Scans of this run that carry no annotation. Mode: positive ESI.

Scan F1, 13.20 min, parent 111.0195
strong (>30%): 78.9983 88.0034 97.0084 100.0121
medium (5-30%): 88.9972 97.9979 98.9984 102.9567
weak (<5%): 83.9964 106.0111

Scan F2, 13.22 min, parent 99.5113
strong (>30%): 88.0024 97.0080
medium (5-30%): 78.9982 88.1031 88.9790 89.0001 92.1077 94.9994 96.8813 98.0037

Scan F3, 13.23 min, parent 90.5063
strong (>30%): 78.9990 88.0032
weak (<5%): 83.9945 89.0016

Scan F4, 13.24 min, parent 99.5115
strong (>30%): 78.9977 83.9940 88.0027 89.0002 97.0085 98.0030
medium (5-30%): 84.9939 91.0061 92.9473 93.0015

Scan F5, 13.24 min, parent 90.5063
strong (>30%): 78.9981 88.0033
medium (5-30%): 79.9946 83.9957 89.0018
weak (<5%): 83.0027 88.0240

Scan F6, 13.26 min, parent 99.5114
strong (>30%): 88.0031 89.0005 97.0088
medium (5-30%): 78.9988 83.9953 91.0061 98.0045
weak (<5%): 87.0043 88.9652 97.0507

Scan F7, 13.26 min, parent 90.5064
strong (>30%): 88.0036
medium (5-30%): 78.9978 83.9964 89.0013
weak (<5%): 74.9934 79.9966 84.9418 84.9937 87.0057 87.9464

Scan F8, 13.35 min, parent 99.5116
strong (>30%): 77.9983 78.9982 88.0038 97.0084 98.0054
medium (5-30%): 80.9372 83.9958 87.0039 89.0010 96.0080

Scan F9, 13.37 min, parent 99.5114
strong (>30%): 87.0035 88.0036 97.0088
medium (5-30%): 77.9974 78.9975 84.0001 86.9816 90.0068 96.0080 98.0058

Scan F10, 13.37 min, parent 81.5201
strong (>30%): 79.0174
weak (<5%): 74.9847 75.0093 79.0526

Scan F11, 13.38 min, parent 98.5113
strong (>30%): 87.0023 88.0032 96.0085 97.0088
medium (5-30%): 77.9973 79.0001 82.9968 88.9899 89.0109 94.0136

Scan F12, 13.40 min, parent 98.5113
strong (>30%): 77.9975 87.0033 88.0034
medium (5-30%): 78.9968 81.9595 83.9987 86.0114 89.0019 96.0096 97.0094

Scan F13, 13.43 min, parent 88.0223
strong (>30%): 77.9983 86.0071
medium (5-30%): 77.0035 81.9352 81.9980

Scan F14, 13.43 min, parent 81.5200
strong (>30%): 79.0169
medium (5-30%): 76.5154
weak (<5%): 75.6746 76.3073 79.5165

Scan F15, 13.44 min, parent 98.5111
strong (>30%): 87.0036 96.0084
medium (5-30%): 77.9975 82.9959 88.0028 90.0106 97.0098
weak (<5%): 76.9987 93.0012 93.9996

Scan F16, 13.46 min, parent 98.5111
strong (>30%): 77.9996 87.0027 96.0082
medium (5-30%): 79.9970 82.9969 83.9495 86.0052 88.0023 97.0078
weak (<5%): 90.9458

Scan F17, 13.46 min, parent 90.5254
strong (>30%): 77.9981 87.0033
medium (5-30%): 82.9963 88.0035
weak (<5%): 78.9990 79.0159 83.9956 88.0227 89.0029

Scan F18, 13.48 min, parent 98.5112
strong (>30%): 87.0032
medium (5-30%): 76.9997 77.9987 78.9979 86.0059 88.0034 90.9498 96.0083 97.0075
weak (<5%): 95.0117

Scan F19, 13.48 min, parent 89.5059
strong (>30%): 87.0033
medium (5-30%): 77.9979 82.9955 86.0046
weak (<5%): 77.0008 78.9978 88.0028

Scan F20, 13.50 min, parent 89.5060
strong (>30%): 77.9979 87.0031
medium (5-30%): 82.9960 86.0060
weak (<5%): 77.0007 88.0027

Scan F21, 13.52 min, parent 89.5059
strong (>30%): 77.9981 87.0032
medium (5-30%): 82.9964 86.0061
weak (<5%): 77.0007 88.0039

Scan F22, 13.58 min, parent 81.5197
strong (>30%): 79.0174
medium (5-30%): 76.5150

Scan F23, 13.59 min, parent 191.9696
strong (>30%): 132.9557 142.9502 149.9403 150.9341 164.9836 167.9615 168.9444 191.9719
medium (5-30%): 109.9295 173.9564

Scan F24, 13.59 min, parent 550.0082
strong (>30%): 526.9912
medium (5-30%): 115.9576 133.9701 229.9195 525.9944 526.4849 527.4948 527.9973 538.5106
weak (<5%): 247.9320

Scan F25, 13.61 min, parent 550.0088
strong (>30%): 115.9582 526.9931
medium (5-30%): 113.9637 133.9675 229.9173 517.9985 527.4920 527.9971 528.4942 538.4945

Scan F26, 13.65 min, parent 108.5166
strong (>30%): 77.9981 86.0056 87.0035
medium (5-30%): 77.0007 82.9942 95.0100 96.0079 99.9475
weak (<5%): 88.9510 97.9523

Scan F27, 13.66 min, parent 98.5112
strong (>30%): 77.9981 87.0033 96.0088
medium (5-30%): 82.9962 86.0082 88.0048 90.9448 97.0084
weak (<5%): 78.9923 89.0018

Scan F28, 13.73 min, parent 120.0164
strong (>30%): 99.0111 108.0134 112.9760 113.9601 117.0150
medium (5-30%): 95.0031 96.0095 109.1089 111.9692 120.0153

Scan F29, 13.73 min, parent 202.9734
strong (>30%): 116.9749 160.9639 178.9741
medium (5-30%): 121.9635 128.9537 149.9618 159.9682 177.9588 180.9701 197.9598

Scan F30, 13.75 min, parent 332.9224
strong (>30%): 308.8979 309.9035
medium (5-30%): 180.8902 204.8882 218.8651 236.8731 268.8618 281.9142 284.9214 291.8956

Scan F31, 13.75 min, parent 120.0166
strong (>30%): 108.0145 113.9624
medium (5-30%): 84.0424 96.0066 99.0093 99.9611 109.0053 111.9662 112.9682 118.0323

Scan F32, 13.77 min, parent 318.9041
strong (>30%): 267.8935 290.9089 295.8903
medium (5-30%): 205.8964 208.9312 231.8787 232.8773 249.8835 251.8876 294.0538

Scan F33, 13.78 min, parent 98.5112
strong (>30%): 77.9978 87.0033 96.0078
medium (5-30%): 82.9961 86.0057 88.0034 90.9468
weak (<5%): 89.9993 90.9888 95.0118

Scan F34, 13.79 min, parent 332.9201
strong (>30%): 214.8857 263.9039 281.9126 308.8917 309.9073
medium (5-30%): 195.8759 204.8897 228.8649 266.8633 310.9013

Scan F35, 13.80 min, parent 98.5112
strong (>30%): 87.0034 96.0080
medium (5-30%): 77.0015 77.9981 82.9983 86.0055 95.0093 97.0047
weak (<5%): 88.0036 88.9997

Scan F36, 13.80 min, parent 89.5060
strong (>30%): 77.9979 87.0032
medium (5-30%): 82.9956 86.0060
weak (<5%): 77.0001 88.0043

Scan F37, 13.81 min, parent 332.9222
strong (>30%): 204.8855 218.8674 245.8864 246.8738 249.8871 281.9099 290.8905 308.9027 309.9006
medium (5-30%): 230.8931

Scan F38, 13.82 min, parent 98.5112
strong (>30%): 77.9978 87.0027
medium (5-30%): 82.9967 86.0068 96.0078
weak (<5%): 77.0022 83.9993 90.0051 90.9463 96.9020

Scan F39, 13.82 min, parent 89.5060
strong (>30%): 77.9981 87.0033
medium (5-30%): 82.9952 86.0052
weak (<5%): 77.0004 88.0045

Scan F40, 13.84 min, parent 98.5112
strong (>30%): 77.9983 87.0033 96.0087
medium (5-30%): 77.0021 78.9965 82.9978 90.9446
weak (<5%): 86.0086 88.9983 97.0067

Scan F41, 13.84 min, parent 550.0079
strong (>30%): 526.9917
medium (5-30%): 115.9586 525.9888 527.4936 538.5004
weak (<5%): 133.9683 247.9348 517.9785 527.9924 528.9923

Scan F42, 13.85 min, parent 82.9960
strong (>30%): 77.9980
medium (5-30%): 80.0163 80.9731 82.9964

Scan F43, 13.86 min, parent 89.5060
strong (>30%): 77.9981 87.0033
medium (5-30%): 82.9959 86.0059
weak (<5%): 77.0011 88.0036

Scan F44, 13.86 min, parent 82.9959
strong (>30%): 77.9976
medium (5-30%): 76.5143 78.4944 79.5179 82.9958

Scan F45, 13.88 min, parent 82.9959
strong (>30%): 77.9975
medium (5-30%): 79.0202 82.9969

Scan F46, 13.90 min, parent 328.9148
strong (>30%): 200.8753 244.9036 246.8610 262.9143 264.8716 282.8813 288.9071 307.9075
medium (5-30%): 172.8631 202.8711

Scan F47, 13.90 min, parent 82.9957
strong (>30%): 77.9975
medium (5-30%): 74.9966 77.0010 80.0143 82.9938
weak (<5%): 81.0427

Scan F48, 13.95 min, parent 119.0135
strong (>30%): 108.0162 112.9755 113.9615
medium (5-30%): 90.0051 94.9423 96.0111 99.0134 100.0791 107.0158 111.9675

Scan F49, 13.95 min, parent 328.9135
strong (>30%): 246.8621 264.8736 282.8814 287.8884 305.8975
medium (5-30%): 172.8666 200.8627 228.8952 244.8740 247.9081

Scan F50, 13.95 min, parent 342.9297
strong (>30%): 222.8977 232.8855 260.8777 278.8859 296.8958
medium (5-30%): 190.8710 204.8867 214.8858 240.9079 297.8977

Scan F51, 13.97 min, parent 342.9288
strong (>30%): 204.8850 260.8774 278.8911 296.9017
medium (5-30%): 190.8702 214.8811 216.8886 220.8996 222.8964 250.8917

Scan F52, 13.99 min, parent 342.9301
strong (>30%): 204.8902 240.9102 260.8801 278.8897 296.8978
medium (5-30%): 190.8712 214.8808 222.8979 276.9289 319.9127

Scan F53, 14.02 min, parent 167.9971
strong (>30%): 84.9587 125.9846
medium (5-30%): 84.9437 102.9684 140.9495 143.9964 144.9545 145.9707 156.9742 161.9713

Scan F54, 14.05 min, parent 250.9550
strong (>30%): 115.9583 227.9361
medium (5-30%): 133.9697 141.9569 168.9184 191.9691 220.8956 226.9489 245.9427 249.2195

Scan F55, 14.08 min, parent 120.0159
strong (>30%): 99.0096 108.0137
medium (5-30%): 89.9594 96.0093 100.0141 108.9994 109.0135 113.9623 117.0143 120.0145

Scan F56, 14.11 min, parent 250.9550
strong (>30%): 168.9244 209.9247 227.9371 245.9458
medium (5-30%): 81.0687 115.9592 150.9687 185.9279 203.9458 211.9814

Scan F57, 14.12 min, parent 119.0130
strong (>30%): 97.0027 108.0144
medium (5-30%): 86.9429 96.0085 97.0131 99.0038 101.0210 113.9643 116.9959 119.0125

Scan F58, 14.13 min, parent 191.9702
strong (>30%): 132.9585 142.9562 150.9664 173.9599 191.9704
medium (5-30%): 141.9856 149.9419 150.9373 155.9740 168.9479

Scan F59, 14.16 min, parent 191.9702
strong (>30%): 132.9565 150.9331 150.9688 168.9454 173.9616 191.9674
medium (5-30%): 131.9470 142.9526 149.9549 167.9494

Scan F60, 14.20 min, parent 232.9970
strong (>30%): 132.9576 144.9560 173.9595 191.9708 209.9838 233.0001
medium (5-30%): 113.9612 149.9593 172.9699 208.9922

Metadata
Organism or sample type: Mus musculus
MS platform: maXis
Sample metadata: health: autism spectrum disorder model
Data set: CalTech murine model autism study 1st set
